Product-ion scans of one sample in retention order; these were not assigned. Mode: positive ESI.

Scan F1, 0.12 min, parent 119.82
78.79	100
90.91	6
98.78	44
99.46	7
100.93	1
101.87	4
107.73	18
108.40	9
110.38	3
110.99	2

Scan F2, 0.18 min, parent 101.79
81.39	69
90.29	100
99.17	11

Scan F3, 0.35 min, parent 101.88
81.39	76
90.29	100
99.14	10
101.88	1

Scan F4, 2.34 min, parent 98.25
89.25	100
98.35	82

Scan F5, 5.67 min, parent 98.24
88.80	18
89.40	83
98.23	100

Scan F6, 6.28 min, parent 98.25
88.77	16
89.40	89
98.25	100

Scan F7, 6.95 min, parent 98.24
88.76	15
89.40	79
98.22	100

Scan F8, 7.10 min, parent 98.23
89.30	100
98.34	77

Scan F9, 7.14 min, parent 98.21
88.77	39
89.37	74
98.16	100

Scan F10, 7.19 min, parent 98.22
89.23	100
98.40	83

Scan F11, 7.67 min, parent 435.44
209.09	19
210.07	13
226.17	56
227.13	4
228.18	4
335.43	6
336.25	100
337.40	11
417.42	33
418.50	6

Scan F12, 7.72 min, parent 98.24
88.75	24
89.39	67
98.17	100

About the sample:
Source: Celastrus orbiculatus
Instrument: Thermo LTQ
Project: 20200424 Celastrace orbiculatus CBNU
MassIVE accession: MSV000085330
